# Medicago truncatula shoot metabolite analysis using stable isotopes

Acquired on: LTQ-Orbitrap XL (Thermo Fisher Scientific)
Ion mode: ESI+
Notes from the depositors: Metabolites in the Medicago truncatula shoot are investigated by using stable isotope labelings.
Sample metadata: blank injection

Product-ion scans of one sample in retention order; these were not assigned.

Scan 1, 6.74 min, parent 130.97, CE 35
	84.85=10000
	113.02=820
	110.06=397
	87.03=393
	118.84=309

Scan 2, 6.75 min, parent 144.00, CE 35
	84.92=10000
	126.08=3118
	97.91=2986
	99.98=1219
	101.95=648
	132.13=360
	115.99=343
	127.12=338

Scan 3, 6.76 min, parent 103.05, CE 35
	59.92=10000
	84.84=5459
	81.82=2534
	90.70=2046

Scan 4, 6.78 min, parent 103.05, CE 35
	81.50=10000
	90.36=7334
	59.98=1462
	84.89=980
	99.13=303

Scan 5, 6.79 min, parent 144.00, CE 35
	84.89=10000
	125.94=4282
	97.91=3564
	99.92=1318
	102.01=567
	127.04=422
	115.98=343
	102.91=334

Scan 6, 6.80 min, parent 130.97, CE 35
	84.88=10000
	113.03=828
	110.00=462
	118.84=360

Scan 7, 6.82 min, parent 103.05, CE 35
	59.93=10000
	84.85=6772
	81.85=2903
	90.68=1857

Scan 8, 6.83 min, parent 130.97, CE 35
	84.89=10000
	113.05=751
	87.01=305

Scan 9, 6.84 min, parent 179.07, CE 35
	161.08=10000
	151.08=4509
	107.11=3755
	133.04=3318
	137.03=1809
	113.03=1213
	80.95=1135
	79.06=841
	147.12=776
	138.01=408
	158.25=341
	134.92=325
	117.00=313
	179.14=304
	104.96=302

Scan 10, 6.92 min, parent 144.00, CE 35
	84.91=10000
	125.95=3425
	97.88=3130
	99.92=907
	101.92=578
	116.11=452
	127.08=363
	102.99=312

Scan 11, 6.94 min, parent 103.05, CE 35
	59.95=10000
	84.95=7041
	81.88=3269
	90.80=2079

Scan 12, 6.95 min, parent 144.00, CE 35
	84.94=10000
	126.03=3342
	97.94=3169
	100.00=1147
	102.01=737
	127.00=523
	132.24=395

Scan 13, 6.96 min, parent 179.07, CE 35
	161.06=10000
	151.18=4617
	133.11=3879
	107.14=3262
	137.06=1411
	112.97=1366
	81.08=971
	147.01=930
	79.02=915
	137.94=432
	135.11=307

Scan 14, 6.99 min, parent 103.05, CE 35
	59.93=10000
	84.87=7554
	81.93=2795
	91.00=1248
	90.37=730

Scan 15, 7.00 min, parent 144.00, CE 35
	84.90=10000
	126.02=3687
	97.95=3538
	99.86=1581
	102.03=727
	116.01=617
	127.13=573
	102.98=323

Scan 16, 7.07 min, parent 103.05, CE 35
	59.92=10000
	84.93=7568
	81.79=2302
	90.72=1930

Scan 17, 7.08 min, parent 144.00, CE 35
	84.86=10000
	125.96=4119
	97.98=3328
	100.01=1605
	102.02=681
	116.09=520
	127.03=433

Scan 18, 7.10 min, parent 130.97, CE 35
	84.94=10000
	112.99=617
	110.02=388
	87.05=326

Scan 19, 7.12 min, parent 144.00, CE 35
	84.90=10000
	97.98=3560
	126.05=3357
	99.89=1396
	102.07=553
	127.16=459
	84.02=428
	116.05=325
	123.44=307

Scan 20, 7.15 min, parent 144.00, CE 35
	84.95=10000
	126.06=3416
	98.02=3308
	99.89=1165
	101.95=566
	116.09=555
	127.11=438
	102.86=309

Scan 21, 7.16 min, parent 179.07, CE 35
	161.10=10000
	151.06=4780
	107.03=3711
	133.03=3518
	81.09=1449
	137.12=1394
	113.07=1305
	79.02=1147
	147.04=1050
	138.10=346

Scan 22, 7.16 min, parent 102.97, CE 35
	59.91=10000
	84.94=7144
	81.89=2881
	91.01=1852
	90.27=840

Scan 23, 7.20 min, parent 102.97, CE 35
	59.94=10000
	84.88=6831
	81.85=4338
	90.76=3076
	99.53=332

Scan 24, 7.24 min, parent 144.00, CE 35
	84.94=10000
	125.97=3743
	98.02=3103
	99.88=1528
	116.00=609
	102.11=568
	83.98=553
	127.07=506

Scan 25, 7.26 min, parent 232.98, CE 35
	191.93=10000
	209.82=3240
	217.94=1510
	192.96=846
	195.01=578
	213.88=529
	177.00=505
	187.08=491
	215.05=396
	210.90=321

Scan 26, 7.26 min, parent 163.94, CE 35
	145.91=10000
	107.11=1304
	135.95=1018
	163.91=777
	89.07=356

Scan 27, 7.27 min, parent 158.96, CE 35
	96.99=10000
	114.97=1801
	141.02=1010
	128.97=703
	117.91=673
	91.03=481
	117.02=443
	72.09=308

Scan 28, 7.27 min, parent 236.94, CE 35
	218.96=10000
	195.99=6348
	236.90=3391
	213.85=1721
	86.00=641
	219.90=619
	221.09=537
	87.12=417
	222.22=379
	179.13=374

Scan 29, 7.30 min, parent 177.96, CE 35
	149.85=10000
	145.91=6226
	130.99=3118
	131.99=2396
	161.17=2021
	133.01=1748
	88.05=1196
	151.02=1032
	163.90=957
	157.97=905
	107.13=836
	146.97=832
	137.04=656
	159.09=567
	160.04=408
	135.10=313

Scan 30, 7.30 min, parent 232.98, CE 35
	192.03=10000
	209.87=3235
	217.94=1853
	153.11=1089
	191.38=1002
	174.18=758
	194.96=674
	176.91=531
	187.12=361
	215.25=360

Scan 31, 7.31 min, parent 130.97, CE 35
	84.88=10000
	113.04=595

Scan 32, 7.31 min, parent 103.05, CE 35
	59.90=10000
	81.81=1648
	84.99=1422
	90.74=865

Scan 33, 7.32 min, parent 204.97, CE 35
	187.03=10000
	158.95=9941
	176.93=7407
	172.94=3276
	149.08=2583
	133.04=2566
	163.08=1592
	161.03=1576
	188.06=1127
	174.94=756
	204.75=676
	114.94=632
	162.15=559
	192.98=538
	135.08=521
	121.14=481
	164.09=480
	184.34=461
	87.10=365
	109.10=350
	190.19=345
	147.06=322
	145.14=308

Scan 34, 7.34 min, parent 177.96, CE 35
	149.88=10000
	87.95=6689
	146.00=5635
	132.02=2130
	136.90=1453
	158.07=1030
	163.91=953
	159.88=698
	121.10=410
	136.05=396
	155.05=325

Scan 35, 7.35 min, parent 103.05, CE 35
	59.95=10000
	81.82=1935
	90.72=1417
	84.95=1257

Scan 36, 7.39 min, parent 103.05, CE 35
	59.95=10000
	81.82=2800
	84.83=1965
	90.69=1847

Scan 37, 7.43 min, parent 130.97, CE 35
	84.87=10000
	113.12=761
	87.03=433

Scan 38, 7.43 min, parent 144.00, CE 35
	84.90=10000
	97.98=2903
	126.05=2385
	100.01=1260
	101.99=742
	111.97=717
	116.07=648
	127.12=434
	102.97=375

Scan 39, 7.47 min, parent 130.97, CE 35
	84.88=10000
	112.95=971
	86.97=401
	110.13=323

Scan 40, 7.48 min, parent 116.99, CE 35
	84.83=10000
	72.06=396
	89.00=358
